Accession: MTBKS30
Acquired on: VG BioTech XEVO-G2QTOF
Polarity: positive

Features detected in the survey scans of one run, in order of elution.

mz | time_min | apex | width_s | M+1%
114.968 | 13.75 | 1.2e2 | 2 | -
187.964 | 13.75 | 1.4e2 | 3 | -
145.958 | 13.76 | 2.0e2 | 4 | -
130.006 | 13.79 | 1.8e2 | 4 | -
96.964 | 13.79 | 1.4e2 | 4 | -
126.974 | 13.79 | 1.1e2 | 4 | -
97.968 | 13.80 | 4.7e2 | 8 | -
149.932 | 13.80 | 1.2e2 | 4 | -
241.882 | 13.80 | 1.4e2 | 1 | -
131.929 | 13.81 | 1.4e2 | 3 | -
164.948 | 13.81 | 1.5e2 | 5 | -
100.933 | 13.82 | 1.8e2 | 2 | -
276.892 | 13.82 | 1.1e2 | 2 | -
117.935 | 13.83 | 3.7e2 | 2 | -
193.930 | 13.83 | 1.4e2 | 2 | -
235.867 | 13.84 | 1.2e2 | 3 | -
164.944 | 13.84 | 2.2e2 | 3 | -
145.935 | 13.84 | 1.6e2 | 3 | -
146.937 | 13.85 | 5.1e2 | 22 | -
145.953 | 13.85 | 2.3e2 | 6 | -
187.966 | 13.85 | 1.6e2 | 2 | -
99.970 | 13.85 | 1.1e2 | 2 | -
102.014 | 13.86 | 1.1e2 | 3 | -
140.995 | 13.87 | 1.7e2 | 3 | -
106.989 | 13.87 | 1.5e2 | 2 | -
184.983 | 13.87 | 3.9e2 | 3 | -
182.960 | 13.88 | 2.9e2 | 6 | -
145.951 | 13.88 | 1.7e2 | 7 | -
114.968 | 13.88 | 1.4e2 | 2 | -
156.962 | 13.88 | 1.8e2 | 3 | -
153.126 | 13.90 | 1.2e2 | 6 | -
100.930 | 13.91 | 1.9e2 | 6 | -
130.006 | 13.91 | 1.8e2 | 4 | -
136.951 | 13.94 | 3.4e2 | 12 | -
131.972 | 13.94 | 1.8e2 | 6 | -
258.881 | 13.94 | 1.4e2 | 4 | -
164.946 | 13.95 | 2.2e2 | 4 | -
186.983 | 13.95 | 1.5e2 | 7 | -
106.991 | 13.95 | 1.4e2 | 3 | -
161.967 | 13.95 | 1.2e2 | 10 | -
163.967 | 13.96 | 1.3e2 | 5 | -
154.966 | 13.97 | 1.5e2 | 3 | -
137.961 | 13.98 | 1.3e2 | 3 | -
102.012 | 13.98 | 1.2e2 | 6 | -
131.927 | 13.99 | 1.1e2 | 3 | -
142.959 | 13.99 | 4.7e2 | 22 | -
164.949 | 13.99 | 1.8e2 | 3 | -
100.930 | 13.99 | 1.3e2 | 9 | -
145.957 | 13.99 | 1.3e2 | 2 | -
116.943 | 13.99 | 1.2e2 | 3 | -
136.956 | 14.00 | 1.7e2 | 2 | -
140.995 | 14.00 | 1.1e2 | 5 | -
235.870 | 14.02 | 1.4e2 | 3 | -
276.900 | 14.04 | 1.4e2 | 2 | -
145.952 | 14.04 | 1.3e2 | 4 | -
154.988 | 14.04 | 1.2e2 | 2 | -
187.963 | 14.04 | 2.3e2 | 2 | -
241.887 | 14.04 | 1.5e2 | 2 | -
258.881 | 14.04 | 1.4e2 | 3 | -
128.970 | 14.04 | 1.3e2 | 3 | -
223.061 | 14.04 | 1.2e2 | 2 | -
89.938 | 14.05 | 1.4e2 | 2 | -
158.002 | 14.07 | 2.9e2 | 9 | -
164.943 | 14.07 | 2.1e2 | 5 | -
131.967 | 14.07 | 1.1e2 | 6 | -
97.968 | 14.09 | 2.9e2 | 16 | -
164.949 | 14.10 | 1.9e2 | 4 | -
156.968 | 14.10 | 1.4e2 | 3 | -
145.956 | 14.11 | 1.6e2 | 2 | -
154.970 | 14.11 | 1.2e2 | 3 | -
184.980 | 14.12 | 1.5e2 | 3 | -
96.958 | 14.12 | 1.4e2 | 2 | -
142.960 | 14.13 | 3.5e2 | 8 | -
114.973 | 14.13 | 1.3e2 | 3 | -
142.955 | 14.13 | 1.2e2 | 2 | -
139.959 | 14.14 | 3.1e2 | 3 | -
97.971 | 14.14 | 1.9e2 | 3 | -
131.968 | 14.15 | 1.9e2 | 2 | -
139.967 | 14.15 | 1.7e2 | 3 | -
130.008 | 14.16 | 3.1e2 | 2 | -
161.965 | 14.16 | 1.4e2 | 1 | -
156.973 | 14.16 | 1.2e2 | 3 | -
164.949 | 14.16 | 1.1e2 | 4 | -
145.931 | 14.16 | 3.1e2 | 4 | -
171.990 | 14.16 | 1.2e2 | 2 | -
156.964 | 14.17 | 2.5e2 | 2 | -
116.941 | 14.18 | 1.4e2 | 2 | -
161.970 | 14.19 | 1.3e2 | 4 | -
182.989 | 14.19 | 2.5e2 | 5 | -
235.872 | 14.20 | 1.3e2 | 5 | -
171.990 | 14.21 | 1.4e2 | 3 | -
106.991 | 14.22 | 1.5e2 | 15 | -
258.890 | 14.22 | 1.4e2 | 3 | -
147.931 | 14.22 | 1.1e2 | 9 | -
140.995 | 14.24 | 1.6e2 | 6 | -
111.022 | 14.24 | 1.3e2 | 3 | -
236.938 | 14.24 | 1.2e2 | 5 | -
136.949 | 14.27 | 1.7e2 | 6 | -
182.985 | 14.28 | 5.4e2 | 9 | -
235.868 | 14.28 | 1.2e2 | 3 | -
100.934 | 14.29 | 1.4e2 | 2 | -
142.960 | 14.29 | 3.6e2 | 3 | -
146.934 | 14.29 | 2.6e2 | 3 | -
89.939 | 14.29 | 1.2e2 | 3 | -
145.930 | 14.31 | 4.3e2 | 6 | -
184.961 | 14.31 | 1.5e2 | 4 | -
258.887 | 14.32 | 1.9e2 | 2 | -
182.959 | 14.33 | 1.9e2 | 5 | -
158.002 | 14.33 | 3.2e2 | 10 | -
145.953 | 14.33 | 1.3e2 | 7 | -
114.971 | 14.33 | 1.2e2 | 1 | -
102.012 | 14.34 | 1.5e2 | 5 | -
107.947 | 14.35 | 1.8e2 | 3 | -
139.959 | 14.35 | 1.6e2 | 4 | -
96.957 | 14.35 | 1.2e2 | 2 | -
140.993 | 14.35 | 1.2e2 | 1 | -
195.908 | 14.35 | 1.1e2 | 4 | -
187.966 | 14.36 | 1.3e2 | 4 | -
89.939 | 14.36 | 1.2e2 | 3 | -
169.979 | 14.37 | 1.4e2 | 3 | -
143.956 | 14.40 | 4.7e2 | 4 | -
96.961 | 14.40 | 2.5e2 | 5 | -
171.992 | 14.40 | 1.5e2 | 4 | -
100.931 | 14.40 | 1.8e2 | 3 | -
161.970 | 14.40 | 1.2e2 | 4 | -
142.961 | 14.41 | 2.6e2 | 4 | -
154.968 | 14.41 | 1.5e2 | 4 | -
145.928 | 14.41 | 3.6e2 | 15 | -
143.961 | 14.41 | 3.5e2 | 6 | -
169.972 | 14.41 | 1.3e2 | 5 | -
182.984 | 14.42 | 5.1e2 | 4 | -
107.950 | 14.42 | 3.9e2 | 2 | -
156.965 | 14.42 | 2.1e2 | 2 | -
130.008 | 14.42 | 1.9e2 | 15 | -
97.966 | 14.44 | 1.9e2 | 4 | -
184.982 | 14.44 | 1.5e2 | 2 | -
145.932 | 14.45 | 3.2e2 | 3 | -
158.001 | 14.45 | 2.5e2 | 3 | -
130.005 | 14.45 | 1.4e2 | 3 | -
145.949 | 14.45 | 1.2e2 | 2 | -
117.934 | 14.46 | 4.7e2 | 11 | -
169.979 | 14.46 | 1.2e2 | 3 | -
184.986 | 14.47 | 1.6e2 | 3 | -
142.956 | 14.47 | 1.6e2 | 2 | -
102.014 | 14.47 | 1.5e2 | 3 | -
146.936 | 14.48 | 2.6e2 | 10 | -
136.953 | 14.48 | 1.7e2 | 2 | -
182.964 | 14.48 | 1.3e2 | 3 | -
139.962 | 14.48 | 3.1e2 | 2 | -
147.929 | 14.48 | 1.2e2 | 1 | -
112.956 | 14.49 | 1.4e2 | 1 | -
128.970 | 14.50 | 1.3e2 | 4 | -
186.972 | 14.51 | 1.2e2 | 3 | -
182.982 | 14.52 | 3.0e2 | 5 | -
159.957 | 14.53 | 1.2e2 | 4 | -
142.960 | 14.55 | 2.5e2 | 5 | -
184.982 | 14.55 | 2.4e2 | 3 | -
154.965 | 14.55 | 1.4e2 | 5 | -
163.937 | 14.56 | 3.2e2 | 5 | -
171.992 | 14.56 | 1.4e2 | 4 | -
142.964 | 14.57 | 2.1e2 | 5 | -
147.931 | 14.57 | 1.5e2 | 2 | -
275.893 | 14.59 | 1.2e2 | 2 | -
143.958 | 14.59 | 3.9e2 | 7 | -
140.997 | 14.59 | 1.2e2 | 5 | -
184.988 | 14.60 | 1.3e2 | 3 | -
117.935 | 14.61 | 3.4e2 | 4 | -
145.930 | 14.61 | 3.9e2 | 7 | -
136.948 | 14.61 | 1.1e2 | 2 | -
97.967 | 14.62 | 3.4e2 | 3 | -
146.940 | 14.62 | 1.8e2 | 2 | -
158.000 | 14.63 | 2.1e2 | 2 | -
130.007 | 14.63 | 2.0e2 | 7 | -
164.950 | 14.63 | 1.2e2 | 7 | -
184.979 | 14.63 | 1.2e2 | 2 | -
164.945 | 14.64 | 1.3e2 | 2 | -
159.966 | 14.65 | 4.4e2 | 15 | -
258.886 | 14.65 | 1.8e2 | 2 | -
187.959 | 14.65 | 1.6e2 | 2 | -
161.969 | 14.65 | 1.3e2 | 2 | -
146.936 | 14.66 | 1.8e2 | 5 | -
130.010 | 14.66 | 1.4e2 | 4 | -
114.968 | 14.66 | 1.2e2 | 3 | -
143.959 | 14.67 | 3.8e2 | 11 | -
107.950 | 14.67 | 3.5e2 | 8 | -
139.966 | 14.67 | 2.1e2 | 4 | -
171.992 | 14.67 | 1.2e2 | 4 | -
113.961 | 14.67 | 4.8e2 | 3 | -
158.001 | 14.67 | 2.8e2 | 3 | -
96.964 | 14.71 | 1.7e2 | 7 | -
223.063 | 14.71 | 1.1e2 | 4 | -
96.960 | 14.71 | 2.5e2 | 6 | -
186.979 | 14.71 | 1.2e2 | 4 | -
102.009 | 14.72 | 1.6e2 | 1 | -
113.964 | 14.73 | 5.3e2 | 10 | -
169.977 | 14.73 | 1.3e2 | 2 | -
235.869 | 14.74 | 1.4e2 | 1 | -
148.975 | 14.74 | 1.3e2 | 2 | -
184.988 | 14.75 | 3.0e2 | 9 | -
145.928 | 14.75 | 2.4e2 | 5 | -
163.940 | 14.75 | 4.4e2 | 7 | -
223.060 | 14.75 | 1.3e2 | 2 | -
142.965 | 14.76 | 1.4e2 | 3 | -
145.957 | 14.76 | 1.2e2 | 1 | -
117.937 | 14.77 | 2.6e2 | 4 | -
149.929 | 14.77 | 1.1e2 | 2 | -
139.965 | 14.78 | 2.9e2 | 2 | -
96.959 | 14.78 | 2.3e2 | 3 | -
114.972 | 14.78 | 1.3e2 | 2 | -
241.884 | 14.78 | 1.4e2 | 2 | -
159.965 | 14.79 | 2.7e2 | 5 | -
131.971 | 14.79 | 1.6e2 | 1 | -
107.951 | 14.79 | 3.0e2 | 6 | -
223.069 | 14.79 | 1.1e2 | 1 | -
146.936 | 14.80 | 1.2e2 | 4 | -
139.962 | 14.81 | 3.0e2 | 3 | -
96.962 | 14.81 | 2.9e2 | 4 | -
182.985 | 14.82 | 4.7e2 | 14 | -
143.955 | 14.82 | 2.4e2 | 4 | -
154.965 | 14.82 | 1.3e2 | 3 | -
136.954 | 14.86 | 1.6e2 | 3 | -
161.971 | 14.86 | 1.2e2 | 10 | -
100.932 | 14.87 | 1.3e2 | 1 | -
146.938 | 14.87 | 1.9e2 | 1 | -
102.012 | 14.88 | 1.5e2 | 4 | -
159.964 | 14.88 | 3.2e2 | 2 | -
184.959 | 14.89 | 1.2e2 | 2 | -
213.924 | 14.89 | 1.2e2 | 3 | -
154.966 | 14.90 | 1.6e2 | 2 | -
159.974 | 14.90 | 1.1e2 | 4 | -
143.960 | 14.90 | 3.3e2 | 8 | -
128.969 | 14.90 | 1.3e2 | 2 | -
184.983 | 14.91 | 1.9e2 | 1 | -
142.964 | 14.92 | 1.2e2 | 2 | -
112.954 | 14.92 | 1.8e2 | 4 | -
164.946 | 14.93 | 1.8e2 | 2 | -
149.930 | 14.93 | 1.6e2 | 2 | -
96.963 | 14.93 | 1.4e2 | 3 | -
148.977 | 14.93 | 1.2e2 | 2 | -
241.879 | 14.93 | 1.2e2 | 4 | -
171.989 | 14.94 | 1.6e2 | 5 | -
146.938 | 14.94 | 1.8e2 | 3 | -
154.967 | 14.94 | 1.3e2 | 2 | -
100.932 | 14.95 | 1.8e2 | 2 | -
142.955 | 14.95 | 1.5e2 | 3 | -
154.962 | 14.95 | 1.3e2 | 2 | -
147.931 | 14.96 | 1.8e2 | 3 | -
